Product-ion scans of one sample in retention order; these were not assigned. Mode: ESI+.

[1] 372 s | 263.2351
MZ          norm. int.
=======================
91.033      35
91.058      27
95.086      80
96.085      38
108.090     27
110.103     29
123.079     19
147.122     60
149.136     29
163.131     47
165.148     29
165.160     38
175.146     64
179.142     31
203.164     25
205.201     27
217.177     44
219.196     34
245.073     28
245.220     212
246.224     50
248.115     12
257.072     22
257.111     37
259.121     36
261.080     24
261.123     26
263.233     1000

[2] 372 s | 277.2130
MZ          norm. int.
=======================
81.071      110
105.069     98
125.097     157
129.058     121
131.084     89
133.106     105
137.100     94
151.115     266
163.145     80
165.056     89
165.078     82
165.128     70
177.167     56
189.099     73
193.126     152
203.152     73
207.144     115
221.160     82
223.133     101
225.154     131
231.079     79
232.188     114
241.187     84
243.222     70
248.204     98
259.198     65
273.136     126
277.211     1000

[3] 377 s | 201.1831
MZ          norm. int.
=======================
83.033      17
83.092      33
87.048      22
89.051      32
89.063      33
95.081      13
97.098      17
101.060     18
101.098     14
103.054     17
103.074     137
104.076     15
109.106     24
111.087     13
117.080     16
123.115     13
125.092     16
135.066     16
139.117     16
145.126     10
149.104     8
159.108     16
159.133     16
179.000     16
183.169     54
201.182     1000

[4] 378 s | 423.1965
MZ          norm. int.
=======================
89.056      23
104.968     24
105.066     20
125.055     24
133.090     32
178.100     27
181.130     23
189.046     23
213.189     23
222.017     21
228.200     23
239.153     40
265.137     20
279.240     21
321.203     24
345.185     27
354.322     21
367.139     62
389.255     21
403.340     21
407.286     21
407.337     107
408.348     24
414.235     23
421.193     22
421.256     21
421.303     23
423.194     1000

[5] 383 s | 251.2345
MZ          norm. int.
=======================
76.095      9
91.056      60
95.087      151
107.089     25
109.104     25
113.101     28
123.104     28
135.103     28
141.121     28
151.149     15
169.157     307
170.152     34
183.161     24
183.179     39
187.795     9
196.765     9
217.196     21
233.221     21
235.198     22
247.058     18
251.234     1000

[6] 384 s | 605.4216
MZ          norm. int.
=======================
90.065      18
107.077     26
169.091     22
177.112     24
221.121     19
243.094     18
261.101     21
261.134     17
261.260     20
307.154     21
307.222     72
308.230     23
309.239     30
311.213     21
311.246     33
319.223     198
320.223     75
337.110     27
365.049     19
365.093     42
365.136     108
422.363     18
427.346     36
428.357     17
445.337     22
445.371     35
603.350     52
605.421     1000

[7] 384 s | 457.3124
MZ          norm. int.
=======================
99.084      63
109.106     77
117.097     68
125.094     69
155.109     63
173.140     61
177.051     80
177.103     79
183.139     59
219.156     58
221.123     67
244.174     70
247.090     58
251.237     64
264.246     77
275.204     62
279.242     85
299.236     69
322.305     58
377.225     81
403.332     84
409.313     61
421.303     61
427.315     82
440.350     65
455.294     197
455.347     172
457.311     1000

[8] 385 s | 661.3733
MZ          norm. int.
=======================
319.224     87
365.134     1000
365.221     26
365.250     28
366.137     240
367.144     34
658.513     39
659.480     25

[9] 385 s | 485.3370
MZ          norm. int.
=======================
85.096      55
89.057      54
99.121      37
111.115     50
113.138     54
133.085     109
162.955     43
177.116     91
219.178     32
233.075     44
261.106     34
265.170     38
277.223     37
278.187     44
279.209     32
295.189     40
295.228     142
296.225     71
297.240     34
320.178     34
329.227     38
331.146     47
376.210     37
384.252     37
419.210     37
470.355     32
483.312     53
485.340     1000

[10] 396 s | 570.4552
MZ          norm. int.
=======================
89.053      22
95.083      13
133.085     198
134.090     30
175.087     15
177.111     81
178.114     16
221.137     24
246.022     14
271.262     21
283.179     23
315.296     23
327.203     45
340.287     16
371.229     33
386.195     17
454.236     14
510.382     14
515.462     15
550.701     14
553.336     30
553.432     240
554.403     46
554.439     113
555.440     31
556.481     13
568.417     29
570.450     1000

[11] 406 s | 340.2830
MZ          norm. int.
=======================
95.085      107
98.092      52
124.103     69
149.136     62
160.123     53
163.041     52
163.078     275
165.150     68
169.122     60
182.155     54
221.228     49
245.186     50
247.221     58
252.238     55
263.224     65
264.164     74
265.236     68
280.260     287
298.171     51
298.272     402
299.264     87
305.094     49
306.252     48
322.261     46
338.089     145
338.115     190
338.316     52
340.280     1000

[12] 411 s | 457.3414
MZ          norm. int.
=======================
95.081      221
111.113     173
113.096     206
123.122     167
133.083     221
148.055     203
154.086     206
177.114     203
179.111     167
193.203     164
207.102     191
209.131     173
221.236     176
251.116     203
289.103     200
315.154     176
315.223     167
381.281     188
399.302     279
400.300     227
408.343     170
419.325     191
438.357     418
439.361     385
441.266     258
441.322     206
455.217     303
455.329     1000

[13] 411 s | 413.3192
MZ          norm. int.
=======================
85.105      20
107.053     20
121.093     23
130.052     23
134.102     22
153.017     17
173.126     15
187.057     18
197.160     19
199.155     20
213.159     15
243.130     17
255.225     19
271.151     17
272.228     17
281.253     15
283.161     19
337.215     15
337.272     16
339.254     19
355.279     24
369.352     18
393.355     31
395.361     61
411.275     37
411.296     37
411.357     58
413.319     1000

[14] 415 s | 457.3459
MZ          norm. int.
=======================
133.084     10
149.051     9
149.136     9
177.122     11
189.161     12
207.173     37
213.118     10
218.118     9
229.155     16
230.163     9
231.165     8
233.155     16
237.206     9
243.172     9
247.158     19
248.177     10
251.160     9
253.127     9
253.256     10
296.225     11
330.105     9
412.296     10
437.332     19
438.344     13
441.327     13
455.248     28
455.338     103
457.342     1000

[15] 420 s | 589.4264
MZ          norm. int.
=======================
93.028      22
159.113     16
169.055     19
229.105     19
229.132     15
233.037     18
261.104     20
277.136     20
285.169     17
285.254     19
337.106     46
338.119     19
360.306     15
378.212     15
380.202     15
411.354     44
429.253     16
434.115     16
450.324     15
471.229     16
499.255     17
551.362     18
555.368     18
574.372     16
586.378     21
587.305     22
587.424     65
589.428     1000

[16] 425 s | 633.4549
MZ          norm. int.
=======================
111.085     25
133.055     25
137.091     28
157.102     26
174.125     28
186.077     31
215.179     33
221.117     30
223.113     27
301.189     23
325.260     25
335.207     32
337.103     107
338.108     27
344.196     26
365.118     29
412.338     45
459.313     24
515.353     29
557.378     36
579.412     27
630.254     42
630.429     39
631.235     30
631.295     24
631.406     56
631.445     34
633.452     1000

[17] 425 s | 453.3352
MZ          norm. int.
=======================
109.081     51
157.096     50
161.132     44
163.078     60
165.139     56
168.107     48
174.118     45
195.125     48
199.090     48
205.150     158
206.162     76
229.166     85
233.128     78
233.150     111
237.085     56
269.222     46
289.069     52
291.205     48
311.230     75
417.198     59
434.373     56
435.378     196
436.365     122
437.359     59
451.157     45
451.207     163
451.260     1000
453.332     789

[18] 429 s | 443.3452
MZ          norm. int.
=======================
111.082     489
135.116     468
155.089     425
182.118     482
183.115     727
199.102     576
205.159     432
225.079     482
231.143     468
233.077     972
237.163     669
239.181     525
241.162     439
273.144     489
285.179     446
287.185     684
315.107     533
341.245     468
378.361     482
396.299     547
407.317     619
423.330     518
424.322     425
425.331     590
426.305     432
427.350     899
441.263     1000
441.299     705

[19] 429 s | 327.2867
MZ          norm. int.
=======================
95.087      299
111.079     63
129.085     129
135.112     143
149.038     75
165.161     134
199.159     36
210.160     80
240.191     136
243.206     58
246.216     117
246.234     85
247.227     97
249.147     114
253.182     117
253.239     124
258.234     90
262.034     80
264.331     49
280.279     104
291.254     187
307.134     51
307.269     107
309.269     109
325.194     828
325.268     1000
325.782     32
327.283     840

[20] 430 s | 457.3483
MZ          norm. int.
=======================
121.103     23
181.100     34
185.113     21
189.168     21
201.143     22
203.145     22
205.121     24
217.159     53
219.176     29
231.223     21
233.225     23
245.169     21
245.226     25
257.218     20
259.171     28
279.226     23
285.178     19
315.114     24
325.290     135
326.295     24
335.243     22
413.314     22
413.350     20
439.350     41
440.332     53
455.290     51
455.350     77
457.348     1000

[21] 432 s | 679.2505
MZ          norm. int.
=======================
337.104     481
338.103     106
349.270     36
365.134     1000
366.139     295
389.241     22
676.488     22
677.309     28
677.352     33
677.479     527

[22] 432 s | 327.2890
MZ          norm. int.
=======================
95.084      91
101.071     110
111.112     88
124.118     91
143.077     91
155.080     77
155.108     32
159.110     52
161.128     62
167.102     77
167.141     58
181.165     74
212.123     58
227.121     57
239.213     99
261.111     44
273.278     77
291.240     54
292.265     74
293.262     50
308.252     120
309.222     58
309.282     66
325.023     99
325.119     260
325.198     1000
325.270     786

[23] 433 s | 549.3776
MZ          norm. int.
=======================
97.103      35
120.086     31
133.088     34
151.110     36
171.097     39
172.076     33
175.148     36
199.097     31
219.146     32
221.119     44
233.043     32
233.079     164
235.114     45
245.075     50
337.101     670
338.108     123
339.115     53
361.179     33
407.223     45
421.235     32
507.312     57
511.326     43
532.379     32
535.371     33
546.407     223
547.286     63
547.365     175
549.373     1000

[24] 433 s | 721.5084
MZ          norm. int.
=======================
89.057      39
123.122     35
125.072     35
223.094     41
253.117     39
291.255     39
321.090     40
325.183     37
331.231     36
337.104     47
338.102     33
365.130     86
367.294     33
374.285     41
405.362     37
414.252     33
422.165     34
433.284     35
469.339     33
479.245     41
480.341     44
493.320     32
691.435     38
718.455     47
719.443     84
719.492     40
719.544     36
721.506     1000

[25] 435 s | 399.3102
MZ          norm. int.
=======================
161.099     69
165.095     66
165.151     58
185.006     51
188.995     68
189.113     38
201.112     49
215.138     51
234.085     46
237.224     38
239.177     53
239.226     49
254.937     47
279.197     56
333.284     44
337.828     39
347.304     40
352.282     39
379.233     61
379.300     84
380.342     110
381.329     84
382.363     56
395.296     40
397.249     78
397.306     110
397.346     73
399.307     1000

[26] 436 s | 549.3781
MZ          norm. int.
=======================
105.034     31
125.085     37
158.115     47
227.116     29
233.078     90
233.123     44
245.191     36
261.100     33
309.193     30
317.198     30
332.205     32
337.046     99
337.103     464
338.053     40
338.113     65
341.103     40
365.116     37
374.247     33
382.216     30
439.277     39
510.317     31
545.424     30
546.404     580
547.333     153
547.378     213
547.411     212
547.487     29
549.372     1000

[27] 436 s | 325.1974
MZ          norm. int.
=======================
85.105      62
114.148     57
121.099     63
123.115     47
125.096     89
139.100     41
153.127     65
165.162     67
181.170     66
185.042     50
199.160     60
209.189     49
210.185     44
214.192     49
217.103     59
225.195     86
230.074     71
256.241     79
265.254     108
266.261     51
270.238     51
281.276     47
307.263     77
307.302     148
308.250     63
323.200     72
323.259     72
325.194     1000

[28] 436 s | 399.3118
MZ          norm. int.
=======================
97.107      61
107.079     37
151.147     52
155.098     41
159.120     41
161.093     41
163.072     50
179.175     38
188.130     37
193.127     35
193.164     47
195.208     9
241.114     37
266.998     11
321.250     55
342.258     42
343.138     30
361.314     72
363.192     45
365.331     44
374.226     26
379.318     54
381.297     28
397.242     35
397.297     154
399.306     1000

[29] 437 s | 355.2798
MZ          norm. int.
=======================
183.106     65
189.159     47
190.172     71
225.092     111
227.115     47
230.094     53
233.224     74
259.161     59
279.218     51
281.237     40
285.224     76
292.261     76
293.219     51
293.287     43
311.312     55
313.272     47
331.277     59
331.307     104
332.252     81
335.204     57
335.848     46
338.286     97
338.326     51
339.295     63
353.183     73
353.242     59
353.273     59
355.280     1000

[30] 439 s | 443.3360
MZ          norm. int.
=======================
133.072     34
157.125     32
159.067     34
175.144     46
189.097     41
189.151     63
219.201     37
221.180     40
225.118     59
233.064     54
233.083     53
245.143     74
257.194     36
286.216     46
288.161     34
315.083     53
333.106     34
381.343     34
382.324     47
384.371     37
392.291     57
409.333     52
423.299     36
427.279     33
427.346     78
428.325     74
441.320     155
443.335     1000

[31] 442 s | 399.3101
MZ          norm. int.
=======================
109.086     39
125.094     49
177.100     46
191.009     61
194.847     46
201.137     71
229.143     59
231.174     36
241.065     49
253.264     47
258.200     55
265.216     50
271.232     62
283.257     34
291.199     48
295.280     45
299.158     45
313.211     42
315.732     62
341.261     58
365.316     39
379.301     45
380.337     66
381.320     37
384.421     47
397.282     221
397.328     90
399.308     1000

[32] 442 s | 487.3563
MZ          norm. int.
=======================
107.083     67
126.063     59
166.083     51
175.147     97
177.096     47
185.119     49
192.111     69
213.114     91
233.080     161
261.113     71
283.165     48
303.086     48
381.110     52
398.309     62
407.334     97
415.287     50
449.301     79
468.357     50
469.303     55
471.347     315
472.367     49
484.300     48
484.355     59
485.097     54
485.329     214
485.351     252
485.393     96
487.356     1000

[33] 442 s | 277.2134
MZ          norm. int.
=======================
87.042      274
95.088      524
130.912     214
140.144     226
149.037     1000
149.132     548
170.988     417
173.133     500
203.095     572
233.118     393
233.230     512

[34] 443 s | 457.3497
MZ          norm. int.
=======================
163.150     40
173.126     35
191.188     40
192.118     32
217.129     34
231.187     45
255.181     31
303.231     33
307.247     33
311.241     37
315.218     78
319.262     35
325.285     41
339.246     32
341.213     33
397.300     41
409.332     29
417.352     29
437.340     71
439.337     58
441.340     68
442.338     41
443.251     33
455.255     35
455.276     40
455.318     125
455.345     168
457.351     1000

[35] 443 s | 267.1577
MZ          norm. int.
=======================
99.046      78
192.135     85
204.802     35
223.206     64
247.073     35
265.155     130
267.155     1000

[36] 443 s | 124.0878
MZ          norm. int.
=======================
123.087     102
124.035     121
124.086     1000

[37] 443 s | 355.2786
MZ          norm. int.
=======================
97.048      38
114.084     65
121.099     114
125.106     46
129.095     43
133.094     49
153.127     47
171.136     46
185.110     54
193.164     117
209.124     47
217.111     65
221.192     45
225.164     43
230.143     117
251.196     52
265.252     47
279.237     42
319.301     41
331.246     40
331.294     83
331.323     48
332.290     72
335.257     41
353.131     47
353.242     38
353.270     41
355.280     1000

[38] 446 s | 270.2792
MZ          norm. int.
=======================
85.101      56
97.104      75
102.095     96
107.066     82
123.122     52
130.115     43
139.109     62
153.121     38
213.189     134
237.227     43
251.109     44
251.201     51
270.277     1000

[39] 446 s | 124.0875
MZ          norm. int.
=======================
98.784      124
124.088     1000

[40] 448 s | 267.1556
MZ          norm. int.
=======================
109.108     89
121.101     176
163.150     92
167.143     171
171.173     33
181.085     130
213.185     111
223.209     125
227.239     195
233.228     279
251.223     79
267.153     1000

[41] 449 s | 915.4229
MZ          norm. int.
=======================
179.069     40
180.073     22
259.022     51
315.091     121
316.089     31
471.182     32
499.237     28
527.233     71
545.254     37
601.217     118
601.309     1000
602.312     435
603.313     69

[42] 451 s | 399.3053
MZ          norm. int.
=======================
95.077      77
97.063      52
97.105      81
101.961     85
106.053     68
109.100     93
127.079     64
141.120     54
173.130     75
185.128     106
203.173     87
221.159     89
226.209     62
233.092     56
240.228     56
295.300     55
325.225     47
326.183     46
338.109     47
365.341     55
366.266     58
379.221     70
380.334     52
381.318     51
397.246     71
397.293     189
397.364     77
399.304     1000

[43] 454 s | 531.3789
MZ          norm. int.
=======================
139.098     743
189.106     628
201.105     833
206.121     615
209.191     769
220.010     525
224.156     756
227.125     487
227.161     551
233.043     577
233.088     474
233.111     564
243.210     525
275.163     679
293.129     474
293.150     577
320.223     551
346.223     513
371.242     500
417.093     705
467.282     743
476.384     667
511.375     769
528.412     487
528.450     628
529.243     564
529.277     487
529.347     1000

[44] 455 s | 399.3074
MZ          norm. int.
=======================
124.070     75
140.070     89
146.096     74
159.102     47
177.131     72
205.156     83
220.207     62
227.165     76
229.160     44
235.151     50
269.162     47
269.230     54
273.263     79
282.277     40
296.208     50
303.297     83
312.229     38
335.326     60
350.320     78
379.307     56
380.306     220
381.302     76
382.329     34
383.335     63
396.995     45
397.275     104
397.381     31
399.302     1000

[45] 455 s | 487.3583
MZ          norm. int.
=======================
121.105     69
167.100     99
187.148     69
191.180     103
199.141     61
207.127     97
213.108     73
217.180     61
231.116     140
232.121     108
261.183     67
278.212     76
281.251     76
309.214     69
312.332     111
313.263     160
332.250     69
355.164     59
395.364     80
411.324     83
425.339     160
444.331     61
467.363     134
472.215     60
485.300     116
485.342     311
485.369     228
487.358     1000

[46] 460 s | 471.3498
MZ          norm. int.
=======================
115.038     224
145.097     255
159.100     288
171.119     233
191.145     408
192.183     202
196.104     196
203.177     347
217.182     304
219.141     196
221.122     206
233.077     255
239.165     199
245.218     212
259.145     206
261.105     316
261.188     212
287.259     218
309.280     245
313.254     239
357.238     298
395.364     218
423.310     212
425.320     417
453.291     445
453.333     1000
454.345     448
469.342     914

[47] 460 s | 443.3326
MZ          norm. int.
=======================
95.086      314
121.106     199
157.104     170
163.146     260
179.180     215
195.187     196
201.125     244
221.179     260
221.235     160
228.085     183
229.204     173
233.082     461
249.132     247
257.195     186
315.104     298
347.262     186
395.362     189
405.357     250
409.322     189
415.297     173
423.352     231
425.038     183
425.316     211
425.356     215
426.389     272
441.231     167
441.322     1000
441.342     971

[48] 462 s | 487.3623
MZ          norm. int.
=======================
125.097     60
128.114     78
135.119     53
137.141     71
173.121     53
177.094     56
179.181     66
191.109     59
192.088     77
214.122     53
229.203     77
232.134     56
233.083     89
261.108     66
313.269     59
317.342     64
343.250     90
421.290     82
445.260     64
467.346     73
467.390     59
469.351     70
470.361     77
484.344     67
485.233     149
485.325     148
485.374     142
487.360     1000

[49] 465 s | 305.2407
MZ          norm. int.
=======================
89.017      216
165.118     112
187.150     96
269.094     58
270.208     30
274.037     82
286.159     134
289.271     115
303.251     145
305.241     1000

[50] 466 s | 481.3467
MZ          norm. int.
=======================
95.079      62
97.104      80
111.118     63
125.086     109
137.092     57
181.006     74
182.121     54
185.171     89
189.093     53
205.149     61
207.133     59
217.122     59
221.088     58
227.137     67
243.216     74
249.203     54
295.217     59
312.258     61
355.279     57
398.231     66
440.325     54
441.345     70
447.329     56
466.373     76
467.379     83
479.316     234
479.343     288
481.343     1000

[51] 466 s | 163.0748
MZ          norm. int.
=======================
105.032     347
163.075     1000

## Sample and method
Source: Homo sapiens
Instrument: maXis
Method: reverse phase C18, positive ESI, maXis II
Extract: 80% methanol
Treatment: decomposition of donor body outdoors
Material: skin swab
Clinical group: deceased
Data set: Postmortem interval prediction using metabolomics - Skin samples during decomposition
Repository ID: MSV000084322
